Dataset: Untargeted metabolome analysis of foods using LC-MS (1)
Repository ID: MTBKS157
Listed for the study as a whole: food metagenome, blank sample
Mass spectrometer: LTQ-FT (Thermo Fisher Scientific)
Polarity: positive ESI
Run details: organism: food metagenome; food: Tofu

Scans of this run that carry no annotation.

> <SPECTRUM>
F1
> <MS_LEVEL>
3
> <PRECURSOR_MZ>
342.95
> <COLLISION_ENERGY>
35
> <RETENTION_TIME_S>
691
    Peak m/z       I(rel)
    324.7208          100
    162.6433           19
    121.3980           17

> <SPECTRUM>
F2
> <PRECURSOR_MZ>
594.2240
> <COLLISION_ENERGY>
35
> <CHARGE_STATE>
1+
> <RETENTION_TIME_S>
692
    Peak m/z       I(rel)
    324.9146          100
    342.9570           73
    342.2688           18
    324.3121           17
    432.0823           13
    306.8882            9
    288.7641            8
    486.7975            7
    270.8735            4
    504.7573            3

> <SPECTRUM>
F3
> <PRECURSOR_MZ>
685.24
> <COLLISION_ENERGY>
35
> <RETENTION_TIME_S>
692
    Peak m/z       I(rel)
    667.2994          100

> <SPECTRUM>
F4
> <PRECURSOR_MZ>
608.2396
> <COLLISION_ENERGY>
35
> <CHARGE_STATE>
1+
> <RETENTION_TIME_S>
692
    Peak m/z       I(rel)
    324.9222          100
    342.6979           42
    356.8460           14
    289.1586            8
    270.8242            7
    487.1178            7
    450.8289            7
    589.3834            6
    562.0162            6
    519.2197            5
    518.4980            5
    246.0667            3

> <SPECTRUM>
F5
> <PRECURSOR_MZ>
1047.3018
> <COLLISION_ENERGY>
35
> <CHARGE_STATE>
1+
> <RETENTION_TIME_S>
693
    Peak m/z       I(rel)
    851.7758          100

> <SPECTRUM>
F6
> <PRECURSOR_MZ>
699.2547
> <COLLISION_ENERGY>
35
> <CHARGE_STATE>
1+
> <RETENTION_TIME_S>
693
    Peak m/z       I(rel)
    519.0557          100
    680.9218           42
    289.0395           41
    325.1120           41
    486.3663           32
    682.0936           17

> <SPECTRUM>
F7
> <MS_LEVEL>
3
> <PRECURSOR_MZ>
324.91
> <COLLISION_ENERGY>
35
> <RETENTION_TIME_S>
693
    Peak m/z       I(rel)
    162.5527          100
    163.1540           67
    271.2648           41
    288.3821           39
    289.0069           32
    306.7032           27

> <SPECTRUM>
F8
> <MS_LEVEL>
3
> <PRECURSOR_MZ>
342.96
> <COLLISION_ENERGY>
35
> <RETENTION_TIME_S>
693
    Peak m/z       I(rel)
    324.6609          100
    148.4055           74
    288.0533           63
    109.0480           31

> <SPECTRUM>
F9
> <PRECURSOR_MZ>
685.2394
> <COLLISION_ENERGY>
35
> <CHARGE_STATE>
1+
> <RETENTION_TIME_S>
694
    Peak m/z       I(rel)
    486.9759          100
    648.3911           39
    324.8111           35
    505.7931           16
    666.3127           14
    667.0529           11
    487.8735            9

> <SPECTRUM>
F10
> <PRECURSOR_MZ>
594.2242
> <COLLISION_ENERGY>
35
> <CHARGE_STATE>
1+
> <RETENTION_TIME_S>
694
    Peak m/z       I(rel)
    324.8419          100
    342.8416           61
    342.1678           13
    432.1813           12
    289.0225            8
    306.9280            6
    270.9538            3

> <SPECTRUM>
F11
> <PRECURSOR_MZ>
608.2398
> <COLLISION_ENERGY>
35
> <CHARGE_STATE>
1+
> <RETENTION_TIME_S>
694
    Peak m/z       I(rel)
    324.9253          100
    342.9817           33
    487.3331           12
    195.0467           12
    306.7242           10
    518.2902            5
    341.9628            5
    445.4909            4
    308.8317            4
    446.1824            4
    486.6522            4
    241.0319            3
    324.3018            3

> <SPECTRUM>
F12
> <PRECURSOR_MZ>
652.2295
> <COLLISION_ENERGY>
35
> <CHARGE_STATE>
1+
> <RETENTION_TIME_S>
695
    Peak m/z       I(rel)
    324.9644          100
    342.8530           58
    490.0805           15
    324.2900           13
    288.9405            9
    342.2510            7
    271.0558            6
    306.7907            5

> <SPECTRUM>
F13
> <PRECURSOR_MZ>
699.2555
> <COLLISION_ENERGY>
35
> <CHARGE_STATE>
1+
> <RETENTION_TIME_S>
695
    Peak m/z       I(rel)
    574.5790          100
    527.0430           92
    475.9512           78
    487.3054           76
    222.1559           41
    579.7000           28
    339.2326           26
    595.7704           16

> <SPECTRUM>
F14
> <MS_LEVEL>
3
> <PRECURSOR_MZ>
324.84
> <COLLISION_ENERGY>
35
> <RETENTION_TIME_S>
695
    Peak m/z       I(rel)
    145.1924          100
    270.5798           50

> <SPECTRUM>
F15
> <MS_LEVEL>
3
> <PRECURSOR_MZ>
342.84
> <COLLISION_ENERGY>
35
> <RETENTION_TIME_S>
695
    Peak m/z       I(rel)
    278.3237          100

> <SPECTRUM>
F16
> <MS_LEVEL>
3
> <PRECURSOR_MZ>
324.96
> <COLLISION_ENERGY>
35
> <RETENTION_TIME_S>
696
    Peak m/z       I(rel)
    162.5285          100
    129.0978           63
    145.2964           36
    289.1099           28
    252.7501           22
    173.9182           20
    240.7615           17

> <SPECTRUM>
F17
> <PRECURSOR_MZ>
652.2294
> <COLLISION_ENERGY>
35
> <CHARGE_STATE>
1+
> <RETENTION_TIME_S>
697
    Peak m/z       I(rel)
    325.0259          100
    342.8174           57
    489.9163           24
    324.3007           15
    306.8542           13
    288.9132           11
    342.0916           10
    270.8898            7
    486.7377            6
    310.0592            3

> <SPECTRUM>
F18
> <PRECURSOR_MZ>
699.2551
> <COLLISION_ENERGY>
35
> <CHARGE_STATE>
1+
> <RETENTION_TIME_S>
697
    Peak m/z       I(rel)
    680.8811          100
    537.1202           44
    505.0276           38
    357.0667           27
    325.0980           25
    487.1999           23
    518.8770           20
    526.2091            7

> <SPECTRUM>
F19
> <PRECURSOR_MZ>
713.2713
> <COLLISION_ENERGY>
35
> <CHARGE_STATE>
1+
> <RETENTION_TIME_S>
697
    Peak m/z       I(rel)
    527.3796          100
    357.1218           67
    356.3890           65
    519.2208           59
    518.4993           53
    528.1565           32
    550.2778           25
    461.0661           21
    486.2021           19
    543.3710           18
    430.0576           12
    566.2007           11
    252.1583           11
    324.8320           10
    623.2521            6

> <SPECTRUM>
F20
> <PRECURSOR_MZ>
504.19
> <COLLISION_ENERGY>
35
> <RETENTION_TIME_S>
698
    Peak m/z       I(rel)
    147.9759          100
    326.1285            7
    486.0667            5

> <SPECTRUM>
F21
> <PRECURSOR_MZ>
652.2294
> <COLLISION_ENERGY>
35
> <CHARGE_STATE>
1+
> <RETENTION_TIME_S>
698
    Peak m/z       I(rel)
    324.8665          100
    325.8235           95
    343.7748           54
    342.8199           45
    491.0239            7
    313.0795            6
    311.1353            6
    289.0757            5
    307.0370            5
    340.4214            5
    490.1279            4
    433.9099            4
    310.2033            3

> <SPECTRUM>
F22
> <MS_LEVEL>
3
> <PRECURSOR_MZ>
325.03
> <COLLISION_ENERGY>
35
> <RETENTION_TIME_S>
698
    Peak m/z       I(rel)
    271.2361          100
    162.8622           70
    306.9035           46
    295.1950           36
    144.8053           23
    289.1156            8

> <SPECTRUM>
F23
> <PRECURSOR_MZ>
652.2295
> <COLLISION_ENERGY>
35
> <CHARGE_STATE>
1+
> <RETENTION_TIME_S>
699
    Peak m/z       I(rel)
    325.0517          100
    342.8857           52
    342.1575           19
    489.9531           19
    288.9284           11
    270.9146            4
    504.7738            3
    486.9339            3

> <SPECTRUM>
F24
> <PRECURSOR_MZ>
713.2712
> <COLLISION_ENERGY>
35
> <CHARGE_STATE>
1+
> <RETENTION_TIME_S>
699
    Peak m/z       I(rel)
    356.7918          100
    518.9326           43
    527.3911           30
    549.9963           20
    324.9979           17
    528.4912           16
    490.0517            8
    343.0839            6
    429.7803            5
    565.2940            4

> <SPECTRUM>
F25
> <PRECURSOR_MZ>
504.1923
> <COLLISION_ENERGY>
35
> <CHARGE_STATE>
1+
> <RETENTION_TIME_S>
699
    Peak m/z       I(rel)
    147.9742          100

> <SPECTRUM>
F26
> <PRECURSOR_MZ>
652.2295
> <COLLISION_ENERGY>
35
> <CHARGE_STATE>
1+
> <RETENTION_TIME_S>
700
    Peak m/z       I(rel)
    324.8525          100
    342.7126           44
    325.9418           42
    343.7921           25
    487.9438           13
    490.8497           10
    341.9051           10
    270.9441            5
    311.1815            4
    398.0704            4
    487.1785            3
    616.8079            3

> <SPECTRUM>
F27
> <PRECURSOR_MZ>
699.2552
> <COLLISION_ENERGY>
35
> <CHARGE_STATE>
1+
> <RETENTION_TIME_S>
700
    Peak m/z       I(rel)
    478.3934          100
    396.7111           55

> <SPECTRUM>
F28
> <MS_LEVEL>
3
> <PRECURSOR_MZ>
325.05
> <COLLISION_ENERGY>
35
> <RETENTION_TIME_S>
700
    Peak m/z       I(rel)
    163.0920          100
    288.5718           83
    144.8638           41
    284.0098           28

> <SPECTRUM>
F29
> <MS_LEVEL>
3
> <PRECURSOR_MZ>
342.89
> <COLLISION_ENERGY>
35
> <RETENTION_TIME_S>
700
    Peak m/z       I(rel)
    324.8452          100

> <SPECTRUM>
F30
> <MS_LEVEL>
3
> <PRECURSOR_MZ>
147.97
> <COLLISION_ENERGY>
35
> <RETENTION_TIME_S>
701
    Peak m/z       I(rel)
    129.9770          100
    101.9938           18

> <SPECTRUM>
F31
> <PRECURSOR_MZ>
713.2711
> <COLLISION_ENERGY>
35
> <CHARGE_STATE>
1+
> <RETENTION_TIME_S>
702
    Peak m/z       I(rel)
    356.6752          100
    518.9365           96
    527.3726           91
    325.0726           57
    544.4169           49
    430.3113           38
    528.1827           32
    539.2999           31
    342.9938           27
    492.3165           26
    550.9749           25
    565.9092           19
    431.0944           17
    550.1867           14
    404.1232           13
    325.8041           10
    487.0154           10
    460.1727            9
    489.6518            9
    499.2449            8
    313.9619            6
    338.9051            5
    504.9188            5
    254.8835            5
    543.2184            4

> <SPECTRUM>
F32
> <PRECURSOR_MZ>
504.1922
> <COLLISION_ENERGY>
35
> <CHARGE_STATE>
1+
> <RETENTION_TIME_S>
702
    Peak m/z       I(rel)
    148.0258          100

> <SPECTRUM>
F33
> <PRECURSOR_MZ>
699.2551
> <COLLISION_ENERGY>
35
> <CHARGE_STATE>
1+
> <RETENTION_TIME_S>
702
    Peak m/z       I(rel)
    682.4433          100
    379.2273           42
    568.0119           38
    450.7749           25

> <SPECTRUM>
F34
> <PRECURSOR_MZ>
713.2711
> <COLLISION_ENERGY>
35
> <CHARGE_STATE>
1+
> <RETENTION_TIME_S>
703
    Peak m/z       I(rel)
    491.9551          100
    552.1455           82
    356.9808           64
    324.2968           29
    510.8110           27
    290.3417           23
    528.2974           13
    696.4277           11

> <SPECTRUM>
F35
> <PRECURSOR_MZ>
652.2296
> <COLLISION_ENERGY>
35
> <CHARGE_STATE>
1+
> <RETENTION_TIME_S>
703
    Peak m/z       I(rel)
    325.9493          100
    324.8947           77
    342.6873           68
    343.7650           34
    490.0989           27
    491.0150           14
    306.7264            6
    272.0704            5
    289.9412            5
    617.0504            4
    308.0969            4
    311.0611            4
    472.4528            4

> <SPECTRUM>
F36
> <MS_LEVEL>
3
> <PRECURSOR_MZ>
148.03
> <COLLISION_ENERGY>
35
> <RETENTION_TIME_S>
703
    Peak m/z       I(rel)
    129.9968          100
    101.8054           16

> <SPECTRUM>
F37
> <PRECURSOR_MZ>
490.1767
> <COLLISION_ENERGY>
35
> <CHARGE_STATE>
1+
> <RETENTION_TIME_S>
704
    Peak m/z       I(rel)
    147.9578          100
    435.3734            5
    356.9405            4

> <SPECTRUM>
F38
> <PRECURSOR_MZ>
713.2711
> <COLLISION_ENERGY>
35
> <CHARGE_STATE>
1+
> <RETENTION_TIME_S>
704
    Peak m/z       I(rel)
    542.7242          100
    529.3745           41
    551.9529           37
    326.0059           27
    696.0495           25

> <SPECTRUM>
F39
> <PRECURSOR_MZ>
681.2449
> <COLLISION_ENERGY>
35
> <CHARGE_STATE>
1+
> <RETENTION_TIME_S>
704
    Peak m/z       I(rel)
    324.8257          100
    528.0995           39
    543.4030           38
    487.0923           30
    197.0811           18
    490.0594           15
    485.0828           12
    635.1276            9
    312.0686            7
    519.2576            5

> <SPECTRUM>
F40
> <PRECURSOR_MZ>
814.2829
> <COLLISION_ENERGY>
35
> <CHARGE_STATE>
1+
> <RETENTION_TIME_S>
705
    Peak m/z       I(rel)
    486.9030          100
    325.0010           75
    504.6876           61
    651.9656           51
    486.1373           11
    342.8508            8
    652.5699            7
    270.8227            6
    634.3517            3
